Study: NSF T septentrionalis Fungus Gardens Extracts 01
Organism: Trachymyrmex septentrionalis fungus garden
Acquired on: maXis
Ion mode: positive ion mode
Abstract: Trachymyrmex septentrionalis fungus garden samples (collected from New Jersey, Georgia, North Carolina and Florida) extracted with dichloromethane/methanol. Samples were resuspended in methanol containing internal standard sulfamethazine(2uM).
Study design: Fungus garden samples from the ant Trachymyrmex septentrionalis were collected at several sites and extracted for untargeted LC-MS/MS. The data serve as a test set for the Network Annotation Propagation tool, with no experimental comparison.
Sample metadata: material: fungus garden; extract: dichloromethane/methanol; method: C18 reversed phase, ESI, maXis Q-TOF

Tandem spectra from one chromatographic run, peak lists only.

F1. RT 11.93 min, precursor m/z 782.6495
strong (>30%): 309.2785 307.2609
medium (5-30%): 310.2793 725.5337 308.2620 726.5419 780.5479 669.5240 351.2872 780.8628 260.0860 336.1666 209.0164 307.0982 713.6176
weak (<5%): 255.1228 298.9789 780.6224 779.6393 780.6826 289.2630 378.1545 304.0266 205.0090 779.5995 287.1304 765.0239 778.6111 779.8259 208.1824 545.3690 313.2771 647.0536 250.1689 717.3653 750.5484

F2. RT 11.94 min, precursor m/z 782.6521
strong (>30%): 309.2782 307.2621 310.2839 725.5403
medium (5-30%): 308.2673 780.6292 726.5801 780.5649 779.6175 780.7799 353.3208 689.4911 720.4901 260.2533 613.3937 265.2147 443.1137 607.4360 527.3312 419.3016 556.3540 512.3659 307.8057 284.1191 335.3231 511.3490 192.9893 381.2538 267.2354 244.0940 252.0682 679.4933 718.5825 712.5046 721.5269
weak (<5%): 658.2745

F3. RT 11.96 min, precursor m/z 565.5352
strong (>30%): 308.2953 562.5111
medium (5-30%): 282.2832 309.2983 326.3070 563.5118 283.2834 561.4982 563.3790
weak (<5%): 310.3042 546.4749 192.1208 492.5743 525.4091 419.4300 493.1568 280.2689 247.2416 301.2852 486.1043 562.5650 289.1842 327.3069 495.3929 323.1845 497.5029

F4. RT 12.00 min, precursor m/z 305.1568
strong (>30%): 305.1584
medium (5-30%): 176.1570 303.1760 254.0518 275.1199 214.1578

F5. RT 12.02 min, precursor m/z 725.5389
strong (>30%): 725.5413
medium (5-30%): 669.5159 429.2775 670.5108 513.3217
weak (<5%): 584.4757 723.5854 685.5104 341.2446 586.5320 241.1901 476.5405 669.2112 443.2368 239.0518 211.1566 495.3269 708.5476 723.4681 706.1376 394.2597 411.2605 707.4815 177.0536 723.7517 353.2758 317.2108 583.4657 233.2251 619.5472 651.5632 551.3290 279.1950 671.5161 301.2823 503.3279

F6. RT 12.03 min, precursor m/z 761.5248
strong (>30%): 725.5411 726.5440
medium (5-30%): 727.5458 759.5618 695.5204 429.2755
weak (<5%): 315.2419 575.4365 395.0139 699.5457 229.1283 186.9772 245.0996 403.3120 184.0698 204.1020 604.4604 344.1964 540.3262 594.7619 759.7729 236.0882 340.3324 725.4657 649.4619 707.5203 495.3455 725.7834 725.6900 323.1997 723.5592 727.6107 487.3005 277.1756 301.2585 697.6052

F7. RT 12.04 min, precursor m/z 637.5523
strong (>30%): 383.3257 369.3070 365.3156 387.3199 351.3050 401.3321 634.6459
medium (5-30%): 333.2829 385.3001 352.3043 367.3037 403.3185 305.2927 370.3068 382.3029 272.2616 339.3018 618.5713 634.5806 373.3079 635.5858 305.2631 635.6335 393.3083 620.5554 236.2402 504.5285 350.2664 305.1574 280.2060 323.2757 634.0210 478.3424 218.1174 619.5467 353.2902

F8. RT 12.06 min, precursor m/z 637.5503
strong (>30%): 383.3284 351.2986 369.3136 637.5441 365.3163 352.2844 349.2840 634.6180 385.3033 333.2880 384.3310
medium (5-30%): 403.3119 237.2209 324.2557 357.2821 635.6245 338.2720 323.3108 385.3430 397.3546 311.2961 339.2913 259.2433 342.2733 353.3152 389.3214 373.3216 265.2490 282.2799 401.3465 366.3187 409.3007 288.0942 386.3385 403.3449 546.4583

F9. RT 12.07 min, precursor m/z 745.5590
strong (>30%): 745.5576
medium (5-30%): 743.5809 633.4319 195.0011 711.5194
weak (<5%): 521.3020 711.5670 347.2184 239.0570 634.4351 240.0580 552.5096 522.3179 193.0506 257.0740 293.1574 241.0726 347.2470 708.6429 326.2709 349.2400 700.5241 277.1021 221.0450 339.1759 742.6045 636.4631 217.1027 742.7037 712.5444 605.4489 304.1638 392.1990 293.2301 335.1836 687.5488

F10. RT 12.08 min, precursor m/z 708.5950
strong (>30%): 411.3224 705.5696 429.3299 375.3004 412.3231 706.4749 669.5221
medium (5-30%): 708.5994 706.5713 704.5648 394.2985 393.3068 279.2707 670.5265 690.5797 706.8217 591.4820 689.6002 376.2860 413.2794 430.3377 706.6492 691.5618 357.2836 672.5606 321.3308 675.6160 225.1432 524.3419 706.4160 705.4367 475.3123 523.4733 613.4667 412.3777 705.4940

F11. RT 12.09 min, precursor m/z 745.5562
strong (>30%): 745.5576
medium (5-30%): 195.0029 633.4286 743.5706 552.5111 551.4998 711.5217 603.5223
weak (<5%): 347.2190 239.0541 604.5378 635.4449 634.4681 227.1344 203.1383 518.3463 633.5001 341.3144 310.2791 241.0703 265.1117 175.1482 521.3104 289.1914 316.2617 223.0585 522.3121 726.5739 428.3957 592.4958 232.0937 257.0719 231.2109 194.1331 219.1763 199.1847

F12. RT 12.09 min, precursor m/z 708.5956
strong (>30%): 705.5645 411.3194 706.4771 429.3316 669.5154 375.3033 708.5906 430.3317 704.5594
medium (5-30%): 706.5766 394.3008 412.3210 706.1398 395.3004 670.5190 377.2877 393.3063 365.3174 412.3627 706.8094 692.6091 591.4848 591.5259 689.5330 233.2255 705.7136 537.4879 690.5969 611.5128 690.5506 679.1226 691.5779 257.0981 413.3204 247.2428 338.2029

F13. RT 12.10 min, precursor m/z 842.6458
strong (>30%): 842.6464
medium (5-30%): 725.5479 752.4792 726.5364 522.2150 795.5072 305.2139
weak (<5%): 380.2427 525.3707 728.4991 840.8173 333.1320 394.2054 198.9689 809.4452 417.1941 637.5626 839.7025 282.2728 549.4846 369.1212 554.3857 751.4372 755.4065 198.0984 333.1971 576.4965 645.5469 604.3779 720.4557 753.4611 783.5607 375.2842 557.3637 684.8624 311.1572

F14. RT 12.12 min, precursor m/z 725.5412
strong (>30%): 725.5382 669.5146 551.5058
medium (5-30%): 552.5090 583.4702 537.4888 561.4891 429.2810 584.4698 681.4521 562.4883 564.5014 685.4463 723.5861 708.5262 301.2852 538.4791 294.2850 670.5208 443.3293 723.5200 289.2851 399.2724 565.5532 245.0412 341.3071 585.4561 243.2074 582.2798 495.3148
weak (<5%): 386.2997 399.3951 603.5411 317.2140 430.2902 625.4969

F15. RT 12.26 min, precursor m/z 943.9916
strong (>30%): 943.9904 682.6340
medium (5-30%): 683.6381 569.8063 679.4814 908.4574 759.3927 344.9111 854.4548 872.6049 186.1486 538.5034 567.4813 606.6896 441.2480 554.8212 635.2728 805.9643 831.4123 561.4969 848.8445 381.3021 669.2881 826.0682 337.3516 377.0946 444.8351 827.7354 361.1549 464.2678 250.9326 612.2948 476.1452 484.2655 816.5268 628.7177

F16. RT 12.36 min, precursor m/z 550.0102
strong (>30%): 456.3236 357.7961 477.6790 417.7317 468.1962 545.9615 432.9560 194.9965 409.2612 289.1375 312.1867 337.1985 214.9205 431.5221 437.4177 288.0051 408.0161 448.2396 454.4645 336.7718 504.8090 248.8984 351.0880 427.7169 485.2821 290.8666 488.8379 376.2289 384.2601 505.9012 254.8912 328.9010 439.1115 380.8965 266.9147

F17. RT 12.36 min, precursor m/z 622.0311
strong (>30%): 622.0301
medium (5-30%): 214.9148 479.4846 558.0256 225.0531 386.7692 294.3123 351.3065 476.0114 478.9703 266.9086 302.9456 501.1721 519.9995 478.0172 512.7264 452.2105 551.6708 460.7102 393.9826 383.8020 466.8128 353.9649 460.8235 609.7077 555.6061 227.9282 415.9881 524.6049 542.0822 369.3038 322.8741
weak (<5%): 541.0012 210.9760 410.5039 290.9884

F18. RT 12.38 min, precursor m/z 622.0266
strong (>30%): 622.0312
medium (5-30%): 477.9958 248.9108 415.9739 371.3383 440.7741 349.8109 494.1749 285.1050 471.2580 487.2909 441.7664 372.0174 540.0098 346.3389 402.9813 416.8002 214.9127 437.2435 542.6840 299.0648 413.9858 470.6828 470.7499 287.9376 566.6555 351.9484 233.1362 333.2951 534.5010 329.9932 487.7577 556.7449 479.2953 475.9890 285.8834

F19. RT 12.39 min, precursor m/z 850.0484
strong (>30%): 807.9974
medium (5-30%): 808.9947 299.9734 617.2802 758.7438 402.0856 316.1615 659.6974 293.8302 717.6199 390.2462 809.9940 687.7511 705.3752 837.0344 385.7099 616.7422 218.0303 676.2352 537.5121 299.2607 597.9987 308.9272 262.8809 333.2392 492.0872 524.4761 611.3116 632.6932
weak (<5%): 741.5410 316.2472 723.5684 301.1295 359.0233 298.9735

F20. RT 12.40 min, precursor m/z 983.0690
strong (>30%): 922.0084
medium (5-30%): 923.0123 671.2374 922.1579 274.9488 512.6809 759.8375 843.8083 811.8369 978.9822 892.3384 358.1097 944.0097 505.1516 862.4922 958.6578 295.1277 904.1637 617.6332 251.9065 698.5148 303.9592 553.8415 800.2657 868.3864 878.5334
weak (<5%): 308.9465 650.5809 925.0167 211.1382 862.7515

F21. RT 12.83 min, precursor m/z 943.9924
strong (>30%): 943.9918
medium (5-30%): 568.9070 255.1055 759.8792 550.6580 800.7449 757.8904 691.7767 742.9821 865.0677 922.0250 546.7090
weak (<5%): 626.7723 670.0927 888.9875 766.6875 912.0106

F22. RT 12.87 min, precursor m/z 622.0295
strong (>30%): 622.0267
medium (5-30%): 540.0025 558.0154 232.9374 363.8819 336.9269 382.7498 515.0098 294.9135 602.0264 484.8649 402.9400 439.7804 331.9592 436.9648 355.1927 361.1496 451.7776 240.9477 456.9832 463.0082
weak (<5%): 235.0024 378.9319 489.1731 399.0422 333.1565 526.7733 543.3101 540.9996 316.9416 318.9957 441.8531 541.7363 444.8212 477.9837

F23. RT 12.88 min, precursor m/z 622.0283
strong (>30%): 622.0287
medium (5-30%): 390.8945 540.8779 342.8227 540.0098 311.9513 309.9391 476.3925 259.1558 328.0452 266.9618 320.0309 476.8645 318.9284 463.1457 410.8006 551.2715 428.9948
weak (<5%): 545.7747 529.1985 563.8980 446.8655 558.0115 269.9968 494.9356 577.9545 290.9374 246.7969 415.9922 477.9797

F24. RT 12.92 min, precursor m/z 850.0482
strong (>30%): 808.0002
medium (5-30%): 809.0048 697.7793 600.8926 360.0286 693.9706 584.9749 821.7638 376.9593 646.8713 562.1810 654.8644 551.7530
weak (<5%): 529.8066 807.9301

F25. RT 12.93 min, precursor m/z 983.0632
strong (>30%): 922.0065
medium (5-30%): 923.0269 387.4116 442.9098 793.5349 624.8474 896.0013 594.8002 464.4113 572.8160 279.0199 472.1909 785.7759 874.5668 221.0858 267.0878 593.0501 803.5057 337.0972 702.8550 610.0063 633.3832 755.8383 769.9724 921.8680 781.6738 536.8830 926.0326 563.8776 608.8559
weak (<5%): 775.0370 815.5682 818.6122 712.8949 923.1653 943.9739

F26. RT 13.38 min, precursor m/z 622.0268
strong (>30%): 622.0243 540.0078
medium (5-30%): 454.9494 316.9490 536.9536 487.2477 527.1650 559.8284 293.9425 411.9678 281.9035 568.0895 455.9791 476.1403 485.2887 502.8476 415.9716 286.9103 412.8116 268.8969 309.0177 460.0132 210.9668 310.9270 354.8489 557.9968
weak (<5%): 409.9987 414.8825 438.7202 617.9139

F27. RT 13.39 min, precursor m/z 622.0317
strong (>30%): 622.0286
medium (5-30%): 540.0054 477.9794 478.9953 509.8251 496.4149 338.8549 357.0300 550.8254 373.4061 385.0707 583.1091 288.9376 446.9061 460.4612
weak (<5%): 577.7219 383.1111 360.9476 412.0715 316.8109 316.9338 353.9043 496.0127 415.9788 273.0126 351.9600 432.8980 331.9698 352.9393 602.0206 457.7118

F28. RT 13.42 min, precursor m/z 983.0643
strong (>30%): 922.0078
medium (5-30%): 923.0019 298.2200 979.9811 904.0384 742.5867 924.0283 734.7341 690.8704 190.0589 620.8432 756.7014 922.1024 693.0045 608.8491 593.5781
weak (<5%): 850.9985 643.8251 299.0586 923.0781 638.6494 785.8045

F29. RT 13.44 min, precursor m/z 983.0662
strong (>30%): 922.0114
medium (5-30%): 923.0060 923.0632 553.7351 432.9619 734.6122 762.8015 965.5185 761.2527 486.8540 542.7745 299.0638 675.8671 943.9897 694.8939 909.0184 211.0567 806.7324 199.0915 667.7564 744.6491 602.8475 711.8456 738.8160 764.7068 922.1578 790.6177
weak (<5%): 599.7621 644.7487 927.3272 815.7319 924.0092

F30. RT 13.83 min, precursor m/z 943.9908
strong (>30%): 943.9918
medium (5-30%): 923.0314 574.9460 873.1642 514.7526 673.6354 786.6998 251.1231 550.8370 750.2326 922.0082 614.6005 539.7739 789.8459 839.5977
weak (<5%): 730.8201 833.9990
